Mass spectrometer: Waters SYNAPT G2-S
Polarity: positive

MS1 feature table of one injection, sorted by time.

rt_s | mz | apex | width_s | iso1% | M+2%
119 | 164.071 | 3.7e3 | 21 | - | -
119 | 197.080 | 3.7e3 | 38 | - | -
119 | 202.087 | 3.7e3 | 43 | - | -
119 | 252.086 | 3.4e3 | 29 | - | -
119 | 303.103 | 3.3e3 | 24 | - | -
119 | 251.140 | 3.1e3 | 17 | - | -
119 | 223.059 | 3.0e3 | 29 | - | -
119 | 150.078 | 2.8e3 | 29 | - | -
119 | 351.106 | 2.7e3 | 43 | - | -
119 | 234.113 | 2.6e3 | 24 | - | -
119 | 280.118 | 2.6e3 | 38 | - | -
123 | 317.121 | 2.0e4 | 16 | - | -
123 | 153.055 | 1.9e4 | 21 | - | -
123 | 259.115 | 1.5e4 | 16 | - | -
123 | 147.045 | 1.4e4 | 16 | - | -
123 | 185.081 | 1.3e4 | 29 | - | -
123 | 272.093 | 1.3e4 | 12 | - | -
123 | 346.222 | 1.3e4 | 21 | - | -
123 | 197.129 | 1.1e4 | 16 | - | -
123 | 127.040 | 1.0e4 | 21 | - | -
123 | 165.055 | 8.4e3 | 16 | - | -
123 | 209.129 | 7.4e3 | 21 | - | -
123 | 210.113 | 6.0e3 | 26 | - | -
123 | 195.065 | 5.7e3 | 16 | - | -
123 | 289.125 | 5.1e3 | 26 | - | -
123 | 271.115 | 4.7e3 | 29 | - | -
123 | 151.076 | 4.2e3 | 46 | - | -
123 | 403.157 | 3.9e3 | 24 | - | -
123 | 119.050 | 3.6e3 | 16 | - | -
123 | 425.142 | 3.5e3 | 29 | - | -
123 | 208.097 | 3.4e3 | 34 | - | -
123 | 261.123 | 3.0e3 | 29 | - | -
128 | 393.079 | 1.6e4 | 13 | - | -
128 | 137.060 | 9.3e3 | 21 | - | -
128 | 229.156 | 8.9e3 | 21 | - | -
128 | 179.071 | 7.4e3 | 21 | - | -
128 | 192.066 | 6.4e3 | 21 | - | -
128 | 381.115 | 5.7e3 | 26 | - | -
128 | 276.085 | 5.4e3 | 17 | - | -
128 | 409.110 | 5.2e3 | 26 | - | -
128 | 254.101 | 5.2e3 | 29 | - | -
128 | 232.097 | 4.9e3 | 29 | - | -
128 | 149.060 | 4.7e3 | 24 | - | -
128 | 229.105 | 4.5e3 | 33 | - | -
128 | 325.126 | 4.4e3 | 29 | - | -
128 | 217.098 | 4.1e3 | 29 | - | -
128 | 320.117 | 3.7e3 | 26 | - | -
128 | 311.146 | 3.4e3 | 38 | - | -
128 | 379.100 | 3.4e3 | 22 | - | -
128 | 107.086 | 2.5e3 | 17 | - | -
128 | 227.139 | 2.5e3 | 21 | - | -
128 | 246.113 | 2.4e3 | 29 | - | -
131 | 330.191 | 1.3e5 | 12 | - | -
131 | 377.144 | 1.1e5 | 17 | - | -
131 | 395.095 | 9.5e4 | 17 | 17 | -
131 | 219.063 | 3.0e4 | 22 | - | -
131 | 176.071 | 2.1e4 | 17 | - | -
131 | 207.065 | 2.1e4 | 22 | - | -
131 | 255.103 | 1.4e4 | 26 | - | -
131 | 383.131 | 1.2e4 | 29 | 31 | -
131 | 401.141 | 1.1e4 | 17 | - | -
131 | 180.065 | 8.9e3 | 29 | - | -
131 | 263.103 | 8.9e3 | 43 | - | -
131 | 274.069 | 8.4e3 | 29 | - | -
131 | 439.157 | 7.8e3 | 33 | - | -
131 | 276.125 | 6.6e3 | 26 | - | -
131 | 225.073 | 6.3e3 | 24 | - | -
131 | 313.126 | 5.1e3 | 17 | - | -
131 | 433.149 | 4.3e3 | 21 | - | -
131 | 199.022 | 4.2e3 | 67 | - | -
131 | 263.139 | 3.9e3 | 17 | - | -
131 | 225.124 | 3.8e3 | 38 | - | -
131 | 181.086 | 3.8e3 | 22 | - | -
131 | 308.151 | 3.7e3 | 38 | - | -
131 | 425.104 | 3.6e3 | 36 | - | -
131 | 163.076 | 3.6e3 | 41 | - | -
131 | 235.058 | 3.5e3 | 29 | - | -
131 | 309.132 | 3.5e3 | 33 | - | -
131 | 207.101 | 3.0e3 | 63 | - | -
131 | 249.074 | 2.7e3 | 26 | - | -
131 | 135.081 | 2.5e3 | 29 | - | -
131 | 279.084 | 2.4e3 | 38 | - | -
136 | 287.100 | 1.8e6 | 13 | - | -
136 | 130.050 | 8.6e5 | 13 | - | -
136 | 265.118 | 5.4e5 | 13 | - | -
136 | 118.066 | 2.5e5 | 13 | - | -
136 | 248.092 | 1.5e5 | 22 | - | -
136 | 136.076 | 1.2e5 | 17 | - | -
136 | 129.067 | 1.1e5 | 17 | - | -
136 | 147.077 | 5.7e4 | 17 | - | -
136 | 177.055 | 3.5e4 | 29 | 11 | -
136 | 219.113 | 2.6e4 | 22 | - | -
136 | 220.097 | 1.9e4 | 17 | - | -
136 | 145.029 | 1.6e4 | 17 | - | -
136 | 123.045 | 1.3e4 | 17 | - | -
136 | 284.092 | 8.3e3 | 12 | - | -
136 | 267.122 | 8.3e3 | 21 | - | -
136 | 117.034 | 4.4e3 | 17 | - | -
136 | 133.102 | 2.8e3 | 33 | - | -
136 | 242.081 | 2.4e3 | 38 | - | -
